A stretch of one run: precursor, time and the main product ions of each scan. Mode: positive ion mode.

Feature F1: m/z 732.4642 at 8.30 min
165.0450: 7,
184.0724: 6,
211.1355: 5,
218.2311: 7,
260.1628: 7,
270.1556: 6,
293.1683: 6,
299.2756: 6,
305.1051: 7,
305.2669: 5,
306.1664: 23,
306.2697: 6,
324.1850: 9,
348.1990: 6,
365.1726: 5,
498.3793: 6,
560.3030: 7,
575.5013: 7,
672.4557: 15,
673.4427: 12,
730.3751: 6,
732.4634: 100

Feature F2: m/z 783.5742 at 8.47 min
184.0705: 32,
301.1449: 5,
393.2947: 100,
394.2968: 26,
395.3067: 5,
413.2629: 64,
414.2661: 16

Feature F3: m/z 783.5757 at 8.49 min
184.0418: 5,
184.0719: 100,
301.1435: 5,
391.2804: 8,
393.2960: 49,
394.2985: 5,
395.2951: 4,
413.2613: 26,
414.2706: 8

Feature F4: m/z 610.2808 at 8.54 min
189.1280: 4,
217.1563: 9,
281.1528: 5,
295.2045: 100,
296.2090: 24,
356.1142: 13,
387.2329: 4,
443.3026: 5,
610.2795: 20

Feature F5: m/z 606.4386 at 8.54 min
149.0936: 9,
189.1224: 18,
216.1326: 7,
217.1177: 17,
217.1601: 13,
218.1243: 7,
235.1334: 7,
258.1485: 20,
259.1469: 5,
276.1595: 43,
295.2010: 100,
322.1659: 21,
336.1772: 24,
344.2459: 6,
345.1805: 8,
356.1127: 14,
364.1735: 17,
434.2834: 9,
435.2917: 5,
443.2992: 9,
494.3139: 5,
606.4407: 15

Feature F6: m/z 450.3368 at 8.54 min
95.0865: 2,
105.0702: 2,
136.1192: 2,
156.1052: 1,
164.1117: 2,
165.0857: 2,
167.9983: 2,
180.1010: 2,
191.1416: 3,
192.1432: 1,
200.1398: 2,
208.0975: 1,
210.0766: 1,
260.1921: 1,
312.1827: 4,
352.2222: 2,
352.2629: 2,
354.0789: 2,
368.2570: 35,
369.2644: 5,
432.1809: 2,
450.3350: 100

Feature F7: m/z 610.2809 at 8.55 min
217.1567: 11,
281.1518: 10,
295.2041: 100,
296.2076: 18,
356.1100: 10,
443.2929: 6,
610.2811: 17

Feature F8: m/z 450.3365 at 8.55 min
114.0924: 2,
136.1253: 2,
137.1348: 2,
163.1454: 2,
177.1630: 2,
191.1419: 7,
200.2442: 3,
245.1220: 2,
261.2087: 2,
262.1397: 2,
263.1448: 2,
312.1915: 3,
318.1461: 2,
340.0851: 2,
352.2299: 4,
361.3146: 2,
368.2595: 21,
369.2645: 8,
370.2594: 2,
392.2192: 2,
396.0424: 2,
450.3377: 100

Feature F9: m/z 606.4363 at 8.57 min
190.1233: 17,
207.0004: 10,
216.1363: 11,
217.1197: 32,
234.1501: 14,
235.1315: 14,
258.1470: 58,
259.1568: 10,
276.1574: 100,
289.0843: 10,
295.2031: 47,
304.1520: 16,
322.1649: 52,
336.1801: 75,
337.1804: 10,
356.1100: 14,
364.1704: 13,
382.1947: 11,
434.2914: 77,
435.3068: 11,
494.3163: 17,
606.4380: 36

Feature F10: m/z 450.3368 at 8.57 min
191.1460: 13,
203.1844: 11,
205.1384: 9,
208.0932: 13,
211.1199: 12,
291.1293: 8,
318.2014: 12,
364.7507: 14,
367.8284: 8,
368.2589: 23,
368.9337: 5,
369.9616: 7,
374.3043: 10,
403.2127: 7,
447.2977: 18,
450.3353: 100

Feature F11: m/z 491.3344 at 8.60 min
149.1394: 19,
157.1025: 17,
170.0832: 14,
207.1578: 19,
247.1443: 11,
255.2089: 13,
263.1229: 16,
265.0620: 36,
267.0731: 10,
269.0195: 13,
321.1223: 46,
363.7956: 11,
377.1761: 21,
378.1959: 13,
379.2063: 47,
380.2119: 13,
413.1692: 11,
417.2854: 14,
434.2245: 12,
452.4766: 12,
489.4259: 14,
491.3339: 100

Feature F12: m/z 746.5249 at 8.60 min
109.0987: 13,
117.0925: 25,
175.1279: 23,
184.0804: 12,
233.1764: 18,
327.2435: 12,
331.2098: 21,
372.2448: 13,
389.2617: 23,
447.2934: 23,
505.3406: 20,
506.3390: 17,
563.3804: 26,
603.5364: 100,
604.5459: 37,
605.5526: 20,
606.5809: 15,
621.4169: 13,
679.5126: 13,
680.4793: 15,
685.4791: 13,
744.4728: 15

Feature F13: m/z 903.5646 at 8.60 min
164.0138: 10,
193.1389: 13,
306.9842: 13,
307.0268: 11,
467.2354: 10,
503.2434: 45,
509.2365: 14,
521.2527: 12,
537.2590: 14,
538.2504: 21,
539.2561: 15,
547.2526: 21,
565.2363: 42,
573.4203: 10,
606.2249: 11,
608.2753: 12,
624.2781: 12,
625.2622: 98,
626.2659: 42,
704.4725: 12,
885.5604: 28,
903.5698: 100

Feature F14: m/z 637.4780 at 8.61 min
117.0313: 15,
146.0335: 15,
178.1256: 15,
223.1426: 100,
251.1445: 21,
269.1512: 79,
311.1700: 25,
335.2682: 14,
343.3045: 13,
353.1996: 31,
363.2640: 22,
379.2600: 14,
381.2808: 59,
382.2678: 15,
395.1564: 14,
395.2850: 14,
423.2827: 64,
424.2845: 17,
441.2913: 29,
553.4260: 34,
577.4464: 19,
635.4478: 15

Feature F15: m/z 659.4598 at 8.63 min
147.1150: 20,
193.0827: 20,
195.1028: 28,
202.1193: 25,
223.1458: 49,
227.1309: 20,
245.1214: 30,
245.1507: 20,
274.1027: 21,
352.1349: 22,
353.1996: 33,
417.2705: 31,
445.2639: 26,
465.3246: 48,
487.3019: 21,
530.3331: 20,
543.3453: 23,
577.4449: 39,
599.4325: 100,
601.4449: 20,
603.3215: 21,
607.3904: 21

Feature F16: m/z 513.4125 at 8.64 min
105.0718: 6,
137.0608: 2,
143.0822: 4,
158.0872: 4,
164.1094: 4,
211.1107: 4,
219.1223: 2,
223.1124: 3,
224.1698: 3,
225.1315: 4,
237.1275: 7,
247.1958: 4,
263.0684: 4,
277.1612: 4,
278.1842: 3,
279.1704: 4,
293.1925: 5,
349.2523: 4,
356.1166: 11,
398.1348: 3,
453.4787: 3,
513.4106: 100

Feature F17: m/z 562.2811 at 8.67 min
161.1299: 4,
233.1557: 5,
247.2044: 100,
248.2074: 16,
356.1207: 7,
357.1199: 4,
395.2938: 7,
562.2806: 15

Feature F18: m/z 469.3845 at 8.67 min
133.0994: 9,
191.1012: 9,
198.0928: 6,
234.1633: 9,
250.1818: 9,
269.9965: 3,
270.2353: 9,
289.8888: 6,
315.2258: 7,
466.5611: 9,
467.3710: 11,
469.3844: 100

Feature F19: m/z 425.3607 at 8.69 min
107.0799: 9,
121.1217: 7,
125.0960: 8,
142.1557: 8,
163.1154: 19,
167.0521: 10,
167.9930: 10,
230.9993: 9,
242.0236: 10,
316.0827: 4,
333.1371: 10,
350.1327: 8,
350.2473: 6,
355.2168: 4,
366.3724: 5,
372.1401: 7,
382.3178: 5,
391.3670: 7,
406.4098: 9,
409.3157: 10,
421.7669: 6,
425.3589: 100

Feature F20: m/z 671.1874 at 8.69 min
109.0992: 12,
147.0610: 15,
175.1088: 11,
191.1423: 10,
211.0605: 15,
285.0127: 12,
330.0938: 17,
337.2086: 12,
341.0207: 21,
342.0203: 14,
343.0226: 14,
356.1140: 10,
359.0367: 17,
360.0398: 12,
361.0343: 17,
378.0372: 10,
382.2184: 11,
430.1006: 17,
504.2017: 100,
505.2066: 63,
506.2024: 14,
575.5101: 13

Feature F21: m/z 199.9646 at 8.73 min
109.0104: 5,
120.0451: 4,
122.0029: 11,
138.9635: 5,
139.9708: 4,
165.9763: 51,
166.9844: 100,
167.0409: 6,
167.9803: 11,
168.9797: 6,
176.9997: 4,
199.9656: 12

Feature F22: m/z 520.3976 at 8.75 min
131.0839: 7,
149.0945: 12,
163.1123: 6,
173.0938: 9,
181.1268: 5,
188.1041: 7,
190.1237: 14,
191.1073: 37,
208.1309: 6,
209.1170: 9,
219.1027: 5,
232.1333: 13,
237.1081: 7,
250.1445: 100,
251.1482: 15,
252.1537: 5,
260.1303: 7,
278.1389: 37,
279.1414: 9,
296.1513: 37,
408.2646: 11,
520.4041: 48

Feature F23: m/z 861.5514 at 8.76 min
149.0576: 7,
163.1090: 13,
205.1182: 5,
219.1738: 8,
267.1212: 5,
415.1732: 100,
416.1762: 27,
471.2356: 87,
472.2397: 18,
527.2988: 71,
528.3017: 26,
563.2258: 26,
564.2292: 7,
581.2366: 12,
582.2361: 6,
583.3610: 7,
619.2878: 13,
620.2874: 4,
637.3005: 4,
675.3495: 16,
676.3575: 7,
731.4189: 13

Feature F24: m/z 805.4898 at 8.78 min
105.0536: 7,
149.0591: 9,
149.1303: 8,
163.1104: 16,
163.1774: 7,
267.1271: 8,
323.1880: 9,
415.1767: 100,
416.1755: 29,
471.2419: 80,
472.2490: 20,
527.2021: 6,
527.3010: 71,
528.3058: 26,
563.2248: 22,
564.2368: 9,
581.2405: 11,
619.2881: 12,
675.3527: 20,
731.4099: 12,
787.4669: 6,
802.5629: 6

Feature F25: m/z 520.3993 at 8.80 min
149.0948: 18,
149.1381: 7,
157.0784: 6,
163.1160: 7,
167.9919: 17,
175.1070: 6,
190.1230: 29,
191.1025: 28,
207.1636: 7,
208.1314: 10,
209.1195: 17,
220.0973: 7,
250.1426: 100,
251.1437: 26,
278.1413: 22,
296.1489: 21,
297.1530: 9,
366.3662: 6,
387.1020: 6,
408.2762: 15,
409.2959: 7,
520.3988: 24

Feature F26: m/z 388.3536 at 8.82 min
198.1020: 8,
203.9614: 9,
289.0617: 9,
304.1389: 21,
304.1726: 77,
305.1732: 22,
306.1758: 14,
307.1756: 12,
307.8564: 5,
371.3390: 10,
386.2510: 100,
386.3600: 4,
388.3497: 15

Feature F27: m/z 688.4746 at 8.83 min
216.1402: 5,
251.0918: 6,
262.1426: 4,
263.1455: 4,
289.1159: 3,
290.1449: 4,
308.1443: 11,
309.1041: 3,
366.3650: 4,
404.2122: 4,
442.2526: 3,
516.3276: 7,
517.3271: 3,
572.3851: 4,
574.3244: 3,
576.3556: 10,
627.4381: 3,
628.4573: 15,
629.4525: 8,
630.4671: 4,
686.4528: 19,
688.4736: 100

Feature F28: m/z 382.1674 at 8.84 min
165.9753: 25,
166.9859: 20,
199.9642: 100,
200.9658: 8,
201.9597: 8

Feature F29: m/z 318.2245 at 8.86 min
107.0820: 5,
136.0184: 5,
138.0556: 6,
149.0235: 4,
150.0748: 6,
160.0859: 5,
163.0392: 11,
265.1663: 4,
272.1078: 4,
302.1879: 6,
318.2259: 100

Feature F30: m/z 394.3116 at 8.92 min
97.0965: 7,
103.0574: 10,
107.0817: 7,
114.0916: 13,
135.0242: 22,
135.1152: 14,
137.0401: 100,
138.0419: 10,
140.1063: 7,
149.0243: 6,
150.0236: 6,
168.0408: 10,
170.0009: 6,
181.1547: 7,
198.1850: 10,
199.9658: 22,
293.2809: 12,
294.2773: 6,
310.3138: 12,
311.3072: 9,
392.2065: 8,
392.3951: 18

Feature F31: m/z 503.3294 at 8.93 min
109.9506: 7,
121.0946: 20,
136.9802: 15,
175.0169: 20,
175.1370: 20,
208.1377: 12,
221.0727: 11,
221.0989: 17,
250.1006: 13,
251.0479: 100,
252.0545: 23,
262.0320: 13,
332.0327: 8,
344.2721: 16,
367.8089: 10,
377.1824: 10,
442.2620: 5,
457.2796: 9,
457.8844: 10,
473.3816: 7,
501.3489: 16,
503.3279: 23

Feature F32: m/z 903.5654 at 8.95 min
491.2162: 10,
503.2404: 31,
504.2526: 13,
537.2446: 14,
538.2555: 32,
539.2499: 24,
565.2424: 54,
566.2633: 15,
581.2758: 16,
582.2698: 11,
606.2511: 17,
607.2486: 13,
608.2549: 12,
624.2563: 26,
625.2626: 100,
626.2656: 39,
627.2721: 10,
885.5510: 21,
886.5563: 29,
901.5442: 10,
901.5707: 11,
903.5565: 83

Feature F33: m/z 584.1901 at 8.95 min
103.0464: 16,
104.0728: 13,
108.0433: 16,
115.0566: 14,
136.0074: 13,
147.0538: 17,
163.0315: 98,
165.0445: 15,
245.1104: 34,
246.1357: 13,
251.2138: 17,
282.1872: 35,
305.1515: 17,
317.1058: 16,
335.1220: 21,
336.1287: 18,
417.2018: 88,
418.2084: 23,
475.3124: 14,
557.9666: 15,
558.0167: 100,
558.5461: 16

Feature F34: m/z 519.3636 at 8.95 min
166.0820: 17,
167.9906: 10,
173.1341: 23,
192.1074: 17,
201.1397: 16,
209.1307: 9,
221.0897: 14,
251.0434: 46,
283.2771: 14,
295.1126: 9,
299.0580: 14,
347.1879: 12,
351.2772: 12,
377.1845: 13,
378.1819: 16,
392.3946: 12,
407.2372: 44,
408.2400: 25,
427.3481: 13,
477.3438: 10,
503.3301: 12,
519.3666: 100

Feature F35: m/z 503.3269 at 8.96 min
123.0531: 9,
181.1208: 9,
191.8993: 14,
209.0988: 10,
213.0535: 8,
251.0459: 100,
252.0474: 6,
377.1911: 19,
388.1733: 10,
401.2406: 6,
443.3739: 11,
445.3236: 7,
460.0586: 6

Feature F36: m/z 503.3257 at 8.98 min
160.0811: 10,
171.0777: 8,
173.1357: 11,
186.0723: 9,
191.1430: 9,
233.0300: 13,
235.0316: 10,
240.1481: 8,
251.0456: 100,
251.1381: 10,
252.0493: 15,
285.1191: 12,
351.4187: 12,
353.1950: 9,
368.2478: 6,
377.1919: 22,
378.2024: 6,
408.3282: 7,
438.2735: 14,
462.2949: 7,
501.3621: 9,
501.4223: 7

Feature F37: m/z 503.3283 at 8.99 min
192.1417: 7,
207.0897: 12,
246.1267: 9,
249.1190: 10,
251.0446: 100,
252.0486: 30,
252.1715: 5,
253.0608: 10,
299.8015: 9,
311.1005: 8,
330.2665: 8,
334.3124: 10,
345.1899: 15,
377.1359: 6,
377.1931: 8,
378.1849: 8,
391.1880: 6,
403.1869: 10,
454.3751: 8,
456.3163: 12,
501.3408: 10,
501.4242: 11

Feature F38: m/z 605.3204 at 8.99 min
103.0361: 8,
130.9350: 8,
149.0225: 9,
170.9684: 100,
172.9704: 15,
173.1280: 14,
177.0892: 16,
181.0436: 23,
194.9297: 9,
212.9948: 8,
213.0221: 10,
214.0241: 8,
297.1029: 11,
329.1469: 8,
391.2367: 8,
396.1451: 9,
493.3731: 7,
498.4072: 7,
525.3034: 12,
602.4469: 9,
603.4141: 13,
603.5183: 9

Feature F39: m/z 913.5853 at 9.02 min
109.0279: 2,
142.9312: 2,
173.1304: 2,
190.8988: 2,
299.2587: 4,
300.2577: 3,
313.2933: 2,
487.1342: 2,
497.2653: 2,
498.2328: 2,
498.9643: 2,
548.3029: 2,
596.4614: 2,
632.2323: 2,
645.3482: 11,
646.3438: 2,
671.3564: 6,
705.5574: 2,
747.4559: 2,
753.8576: 2,
910.5541: 3,
913.5882: 100

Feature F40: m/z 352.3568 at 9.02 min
126.8990: 5,
163.1118: 3,
167.9926: 9,
168.0326: 1,
169.9846: 2,
194.1942: 3,
215.1875: 2,
221.8180: 1,
267.1158: 4,
268.9701: 3,
281.1333: 2,
297.7880: 2,
298.3095: 3,
339.2143: 3,
352.3558: 100

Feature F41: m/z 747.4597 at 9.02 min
147.0699: 8,
163.1120: 9,
190.1217: 8,
225.0467: 7,
227.1266: 8,
234.1380: 7,
277.0201: 6,
279.2715: 6,
309.2756: 9,
339.3051: 7,
422.3098: 7,
465.2697: 7,
466.2593: 8,
519.3101: 7,
579.3195: 6,
580.4791: 7,
605.5759: 8,
716.4540: 7,
717.4202: 7,
744.5367: 7,
745.3611: 6,
747.4542: 100

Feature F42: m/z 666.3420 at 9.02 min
101.0677: 10,
175.0772: 9,
242.1074: 10,
265.2490: 9,
268.2764: 10,
285.1389: 9,
337.2004: 10,
351.2672: 100,
352.2647: 21,
356.1155: 26,
369.2846: 10,
370.2479: 9,
377.1917: 12,
429.0789: 10,
499.3519: 9,
552.3460: 20,
589.3471: 11,
622.0027: 12,
622.0332: 17,
664.4252: 9,
664.4765: 19,
666.3387: 22

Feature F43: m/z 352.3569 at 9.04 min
130.1647: 13,
134.0973: 11,
167.9943: 28,
168.0597: 10,
168.9948: 22,
169.9891: 25,
171.9823: 8,
186.1886: 8,
206.1021: 8,
219.0903: 6,
242.2390: 10,
260.2344: 6,
270.2672: 12,
275.0799: 7,
282.1517: 6,
295.2399: 7,
352.3543: 100

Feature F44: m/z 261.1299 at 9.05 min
122.0766: 11,
158.0611: 9,
174.0569: 13,
175.1257: 8,
184.0933: 8,
193.8706: 9,
206.1154: 6,
247.1897: 11,
261.1290: 100

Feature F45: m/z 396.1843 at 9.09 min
95.0817: 5,
111.1141: 5,
130.1345: 4,
134.0904: 5,
142.1201: 5,
154.0465: 5,
165.9787: 40,
166.9857: 34,
167.9748: 5,
167.9948: 8,
168.9605: 4,
189.1321: 5,
199.9662: 100,
200.9652: 9,
233.2201: 4,
323.2590: 7,
394.3434: 20

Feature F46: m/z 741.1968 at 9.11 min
149.0427: 50,
167.0574: 22,
168.0719: 21,
187.1455: 18,
225.0428: 45,
240.0930: 21,
248.0876: 19,
281.0515: 36,
282.0546: 25,
299.0608: 100,
300.0618: 43,
327.9737: 24,
341.0193: 63,
344.9748: 21,
355.0776: 33,
356.0666: 39,
359.0244: 80,
360.0280: 24,
363.2145: 24,
415.0378: 39,
423.0138: 19,
603.5408: 29

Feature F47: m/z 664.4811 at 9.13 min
149.1300: 13,
153.0451: 13,
169.1068: 13,
217.1177: 12,
217.1566: 11,
257.2241: 36,
262.1840: 11,
278.1366: 26,
303.2272: 28,
306.1722: 11,
370.1288: 11,
380.1687: 13,
431.1353: 15,
440.2357: 23,
492.3354: 17,
506.3545: 11,
552.3500: 66,
553.3485: 31,
622.0295: 19,
662.3391: 14,
662.4991: 21,
664.4802: 100

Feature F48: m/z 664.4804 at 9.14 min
123.1205: 15,
126.0343: 16,
133.1054: 20,
188.1304: 13,
216.1378: 13,
223.1227: 12,
262.1451: 23,
288.1201: 17,
303.2219: 14,
379.1049: 16,
380.2093: 16,
398.2356: 13,
440.2435: 20,
442.2388: 12,
492.3352: 17,
550.3806: 28,
552.3491: 90,
604.3392: 13,
622.0231: 14,
662.3305: 14,
662.4748: 22,
664.4779: 100

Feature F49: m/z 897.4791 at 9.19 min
107.0482: 20,
127.0321: 10,
143.0675: 10,
163.1083: 14,
205.1208: 14,
299.2573: 16,
415.1737: 23,
416.1770: 10,
472.2369: 12,
538.4987: 14,
538.5395: 11,
563.2305: 100,
564.2338: 26,
619.3002: 71,
620.2974: 26,
675.3543: 37,
676.3553: 28,
677.3510: 13,
711.2812: 12,
768.2574: 11,
768.3549: 11,
815.0436: 13

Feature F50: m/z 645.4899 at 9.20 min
121.0534: 8,
163.0311: 6,
177.0890: 100,
178.0878: 12,
193.1176: 52,
194.1362: 7,
226.1162: 6,
237.1408: 9,
258.1538: 7,
265.1733: 23,
266.1765: 8,
282.2132: 7,
286.1421: 19,
304.1614: 7,
309.2041: 25,
311.0988: 6,
337.2368: 32,
378.2286: 16,
397.2991: 11,
469.3432: 20,
497.3743: 8,
643.5175: 8

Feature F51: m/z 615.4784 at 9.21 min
123.0748: 4,
149.0610: 4,
151.0680: 8,
160.0483: 5,
169.0494: 11,
177.0538: 5,
177.0879: 100,
178.0883: 16,
193.1201: 57,
194.1235: 10,
195.0663: 5,
197.0819: 5,
203.0576: 4,
223.0590: 4,
241.0667: 5,
281.1099: 5,
297.1324: 5,
309.2017: 21,
337.2369: 43,
338.2296: 13,
469.3584: 12,
470.3356: 4

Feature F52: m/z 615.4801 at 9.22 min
149.0600: 4,
151.0790: 9,
169.0504: 6,
174.9066: 4,
177.0880: 100,
178.0915: 7,
179.0713: 9,
179.1040: 6,
193.1183: 45,
195.0661: 20,
197.0879: 4,
209.1524: 4,
223.0583: 23,
224.0615: 6,
241.0694: 19,
242.0844: 4,
309.2046: 26,
337.2343: 26,
338.2444: 6,
469.3575: 21,
470.3594: 5,
497.3810: 12

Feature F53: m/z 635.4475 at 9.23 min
140.0285: 7,
185.1365: 4,
267.2189: 5,
283.0499: 5,
287.1419: 5,
390.2455: 5,
409.1877: 5,
465.2421: 4,
465.3939: 5,
469.2007: 4,
471.0047: 4,
501.2635: 54,
501.3729: 5,
502.2656: 16,
521.3145: 7,
522.3068: 11,
523.3299: 29,
524.3314: 5,
525.3297: 7,
579.3962: 5,
633.4397: 51,
635.4550: 100

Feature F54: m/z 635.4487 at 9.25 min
149.0190: 6,
185.1339: 6,
193.8417: 8,
217.1072: 9,
243.0683: 9,
245.1175: 8,
275.0909: 7,
363.2377: 6,
391.1602: 9,
411.2001: 6,
501.2647: 25,
502.2672: 11,
521.2917: 21,
521.5015: 7,
522.3080: 16,
523.3270: 49,
524.3145: 14,
559.3674: 8,
612.0175: 6,
633.1546: 7,
633.4382: 90,
635.4504: 100

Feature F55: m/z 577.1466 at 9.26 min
165.9707: 4,
167.9956: 5,
173.1369: 7,
187.1096: 41,
201.1628: 15,
215.1791: 15,
229.1566: 9,
243.1750: 29,
261.1309: 11,
282.2853: 8,
354.0972: 10,
382.1619: 8,
410.1605: 100,
411.1652: 32,
412.1588: 10,
577.1496: 21

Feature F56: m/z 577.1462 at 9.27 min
159.1166: 5,
173.0952: 4,
187.1101: 63,
188.1147: 8,
215.1767: 16,
243.1745: 31,
244.1815: 6,
261.1304: 12,
354.0988: 16,
355.0994: 7,
382.1599: 10,
410.1594: 100,
411.1668: 23,
412.1603: 12,
577.1469: 18

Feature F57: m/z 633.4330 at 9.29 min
107.0865: 9,
151.0738: 10,
165.1206: 9,
173.0969: 9,
188.1105: 10,
240.1047: 9,
279.1519: 12,
279.2319: 9,
297.1903: 13,
332.0406: 9,
367.2336: 10,
368.3935: 11,
404.2573: 10,
409.1761: 12,
414.2242: 8,
447.2330: 14,
465.2446: 14,
521.3054: 66,
522.3101: 17,
559.3446: 12,
577.3558: 15,
633.4326: 100

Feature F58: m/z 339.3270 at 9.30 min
103.0724: 13,
114.0864: 11,
135.1134: 28,
173.1348: 9,
195.0767: 9,
221.2299: 9,
226.1056: 8,
247.2447: 5,
250.1504: 9,
254.1827: 15,
256.2599: 100,
257.2637: 33,
266.2572: 11,
272.7310: 8

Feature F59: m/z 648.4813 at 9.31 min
135.0798: 26,
176.1016: 21,
190.1185: 100,
199.1032: 18,
211.0580: 36,
215.0458: 17,
227.1019: 18,
245.1313: 34,
268.1259: 20,
276.1591: 27,
286.1426: 94,
304.1547: 49,
322.1644: 55,
350.1577: 35,
378.2171: 24,
406.2313: 23,
462.2829: 21,
490.3486: 32,
518.3556: 20,
535.3254: 19,
594.4048: 21,
646.2686: 30

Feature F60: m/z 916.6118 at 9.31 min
206.1012: 7,
223.0908: 9,
224.1297: 9,
326.9864: 6,
332.1828: 17,
335.1570: 7,
340.0396: 6,
342.1615: 8,
376.1778: 7,
378.1874: 8,
396.2031: 6,
459.2363: 6,
471.2407: 7,
501.2548: 7,
551.2647: 8,
666.4659: 7,
711.5285: 7,
856.5695: 16,
857.5944: 17,
912.6356: 7,
914.6284: 10,
916.6122: 100

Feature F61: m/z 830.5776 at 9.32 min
123.0955: 8,
231.0989: 5,
253.1329: 6,
295.1170: 7,
297.1438: 6,
304.1529: 5,
306.0942: 8,
309.1007: 7,
311.2435: 7,
316.1495: 7,
334.1653: 8,
339.1048: 10,
398.2371: 6,
409.1564: 6,
499.9068: 6,
770.4817: 6,
771.5599: 6,
772.5537: 8,
827.5976: 15,
828.5635: 12,
828.6265: 7,
830.5710: 100

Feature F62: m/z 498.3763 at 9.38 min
120.0006: 7,
121.0637: 8,
128.0597: 8,
129.0686: 39,
129.1192: 5,
137.0375: 48,
164.0536: 7,
167.9911: 5,
173.8559: 9,
178.0823: 7,
205.0946: 6,
207.1149: 100,
208.1222: 9,
218.7965: 7,
223.1156: 15,
239.1732: 9,
241.1027: 21,
271.2438: 5,
274.7923: 6,
315.2579: 6,
367.7237: 6,
475.4163: 4

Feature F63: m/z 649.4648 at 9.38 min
167.0663: 6,
168.0663: 4,
171.1156: 5,
194.1234: 4,
213.0822: 5,
222.1633: 6,
227.1078: 4,
230.0990: 4,
241.2416: 4,
258.1479: 4,
258.8780: 4,
294.1353: 9,
314.2787: 4,
423.1980: 6,
425.2185: 7,
477.3258: 5,
478.3146: 4,
535.3129: 6,
537.3389: 22,
590.4448: 5,
647.4523: 26,
649.4650: 100

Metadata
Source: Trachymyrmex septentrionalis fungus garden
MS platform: maXis
Method: C18 UHPLC, maXis Q-TOF ESI
Material: fungus garden
Extract: DCM:MeOH 2:1
Study: 20180213 NSF FGA metadata MassIVE
